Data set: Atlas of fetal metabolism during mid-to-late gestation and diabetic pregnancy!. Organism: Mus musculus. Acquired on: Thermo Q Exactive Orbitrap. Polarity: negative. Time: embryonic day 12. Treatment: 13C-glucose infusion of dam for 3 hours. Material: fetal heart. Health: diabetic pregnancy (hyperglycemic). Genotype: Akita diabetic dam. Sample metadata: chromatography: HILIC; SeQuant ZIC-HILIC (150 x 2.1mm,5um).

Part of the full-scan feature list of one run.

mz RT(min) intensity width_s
131.0809 13.03 2.0e5 23
369.1962 13.03 1.3e5 20
235.0776 13.03 1.1e5 33
384.1905 13.03 8.1e4 30
301.0493 13.03 7.0e4 33
347.2144 13.03 7.0e4 20
229.0606 13.03 6.1e4 30
178.0582 13.03 5.7e4 26
293.0620 13.03 5.6e4 30
257.0856 13.03 5.3e4 27
362.1463 13.03 4.4e4 30
391.1781 13.03 4.4e4 20
213.0830 13.03 4.3e4 30
295.0322 13.03 3.9e4 33
225.0027 13.03 3.8e4 20
253.0751 13.03 3.3e4 30
183.0303 13.03 3.2e4 56
251.0930 13.03 2.7e4 27
182.9968 13.03 2.7e4 58
211.0587 13.03 2.6e4 30
182.9459 13.03 2.6e4 33
335.0247 13.03 2.1e4 37
156.0762 13.03 2.1e4 26
319.0472 13.03 1.9e4 33
341.0416 13.03 1.5e4 33
104.9985 13.03 1.4e4 136
337.0259 13.03 1.3e4 30
186.9639 13.03 1.3e4 167
475.1608 13.03 1.2e4 20
251.0516 13.03 1.1e4 30
385.1607 13.03 1.0e4 13
467.1727 13.03 9.7e3 13
273.0751 13.03 9.5e3 17
291.0854 13.03 8.9e3 17
407.1422 13.03 8.5e3 13
72.0075 13.03 8.5e3 222
329.0700 13.03 8.4e3 20
365.1901 13.03 8.1e3 17
184.9427 13.03 8.0e3 40
146.9858 13.03 7.7e3 301
279.0675 13.08 7.5e4 33
182.9344 13.08 7.0e4 47
182.8963 13.08 5.5e4 46
174.1003 13.08 4.2e4 27
315.0436 13.08 2.8e4 33
182.9786 13.08 2.0e4 23
295.0412 13.08 1.4e4 27
173.0966 13.08 1.3e4 20
173.1168 13.08 1.0e4 291
182.9268 13.08 9.2e3 20
273.0598 13.08 7.8e3 17
96.9910 13.08 7.8e3 109
209.0077 13.14 4.4e4 20
173.0803 13.14 1.8e4 134
385.0312 13.14 1.5e4 30
384.1283 13.14 1.1e4 30
317.0230 13.14 1.1e4 27
377.0359 13.14 9.7e3 27
196.9744 13.14 9.6e3 13
214.0695 13.14 8.2e3 177
94.9914 13.19 1.3e5 46
182.9559 13.19 7.8e4 110
317.8725 13.25 2.7e4 27
183.0277 13.31 4.5e4 31
197.9564 13.31 1.9e4 139
153.0653 13.31 1.2e4 37
166.0601 13.31 9.1e3 27
260.9280 13.36 1.8e4 129
219.9385 13.36 1.3e4 153
184.9317 13.42 2.2e4 96
200.9403 13.42 1.5e4 435
238.8874 13.42 1.2e4 60
320.8943 13.48 1.6e4 136
184.9364 13.53 2.3e4 35
209.1005 13.59 4.4e4 24
249.0932 13.59 1.2e4 21
293.0831 13.59 9.8e3 21
360.8865 13.59 8.3e3 65
83.9926 13.59 7.6e3 298
184.9861 13.65 2.3e4 62
169.0857 13.65 1.2e4 239
180.9878 13.65 1.0e4 56
307.0780 13.65 8.1e3 14
225.0027 13.71 6.0e4 21
163.0749 13.71 8.5e3 428
183.0297 13.76 4.0e4 14
241.9930 13.76 4.0e4 21
182.9299 13.83 3.1e4 52
137.9389 13.83 2.8e4 568
167.9427 13.83 8.8e3 301
237.8700 13.83 7.9e3 128
184.9365 13.88 2.3e4 107
182.9417 13.88 1.5e4 90
276.8463 13.88 1.4e4 32
258.0033 13.88 1.2e4 21
402.8125 13.88 9.1e3 32
118.9406 13.94 1.1e5 28
282.8544 13.94 9.9e4 25
143.9139 13.94 8.7e4 31
322.8466 13.94 3.6e4 28
280.8592 13.94 2.8e4 28
471.9596 13.94 2.6e4 25
300.8522 13.94 2.4e4 28
358.8487 13.94 2.2e4 28
388.8183 13.94 1.9e4 28
146.9193 13.94 1.9e4 28
138.9306 13.94 1.8e4 21
380.8306 13.94 1.7e4 42
316.8297 13.94 1.6e4 28
378.8412 13.94 1.6e4 25
493.9418 13.94 1.5e4 28
298.8281 13.94 1.4e4 28
294.8479 13.94 1.3e4 25
340.8451 13.94 1.3e4 17
278.8702 13.94 1.3e4 25
320.8513 13.94 1.3e4 32
276.8374 13.94 1.0e4 17
271.8637 13.94 8.8e3 14
240.8947 14.00 1.9e4 28
248.9262 14.06 7.6e3 42
252.9979 14.17 3.0e4 24
182.9955 14.17 2.4e4 38
94.9914 14.29 2.0e5 66
158.9238 14.29 1.8e5 28
178.9137 14.29 3.2e4 28
380.8182 14.29 2.5e4 28
529.9430 14.29 1.7e4 21
179.9083 14.29 8.9e3 21
356.8127 14.29 8.8e3 17
240.8884 14.29 8.8e3 206
424.7948 14.29 8.7e3 42
340.8383 14.35 1.9e5 24
362.8206 14.35 6.5e4 24
384.8022 14.35 2.7e4 24
358.8365 14.35 2.7e4 45
551.9261 14.35 2.3e4 24
186.9028 14.35 2.1e4 24
182.9809 14.35 1.8e4 62
320.8606 14.35 1.8e4 28
438.8151 14.35 1.7e4 24
360.8249 14.35 1.6e4 32
356.8029 14.35 1.6e4 24
378.7845 14.35 1.2e4 17
402.8001 14.35 1.1e4 21
418.7773 14.35 9.7e3 21
573.9068 14.35 8.2e3 14
159.1011 14.35 8.0e3 128
212.8941 14.41 1.2e4 21
460.7978 14.41 1.1e4 17
229.8881 14.41 7.7e3 31
182.9457 14.47 2.4e4 52
235.9522 14.47 1.4e4 104
248.0787 14.47 9.3e3 163
347.9860 14.47 8.4e3 271
171.1205 14.47 8.0e3 250
264.1593 14.52 7.7e3 37
284.0474 14.58 1.5e4 284
242.9771 14.58 1.3e4 13
166.0600 14.58 9.2e3 34
150.9365 14.58 8.5e3 148
346.8433 14.58 8.3e3 79
280.8719 14.64 1.1e4 278
183.0272 14.69 3.4e4 17
123.9448 14.69 1.7e4 62
312.9123 14.69 9.9e3 190
123.9005 14.69 9.3e3 294
96.9910 14.69 9.3e3 27
247.9295 14.69 8.3e3 107
145.9819 14.69 8.0e3 170
192.9181 14.75 2.5e4 291
182.8985 14.81 4.0e4 20
442.7864 14.81 1.4e4 20
420.7916 14.81 1.1e4 17
438.8017 14.81 9.6e3 20
218.8970 14.81 7.8e3 51
250.0355 14.86 1.1e5 442
398.8225 14.86 1.0e5 24
209.8917 14.86 2.7e4 24
420.8044 14.86 2.4e4 27
198.9074 14.86 1.6e4 24
217.8807 14.86 7.6e3 17
165.9417 14.92 1.7e4 285
172.9158 14.97 1.5e4 304
355.0963 14.97 1.2e4 268
76.0105 15.04 8.2e3 124
183.0285 15.09 5.4e4 14
185.0264 15.09 1.8e4 100
356.8658 15.09 8.7e3 174
166.1093 15.09 8.6e3 30
248.0788 15.09 8.4e3 62
258.0033 15.15 2.8e4 20
174.9165 15.15 1.2e4 277
182.9420 15.15 8.8e3 41
174.9396 15.21 7.6e3 183
146.9644 15.26 8.4e3 41
290.0159 15.32 1.7e4 261
175.9315 15.32 1.2e4 24
182.9824 15.32 1.1e4 55
182.9371 15.38 5.2e4 24
196.9272 15.38 9.7e3 240
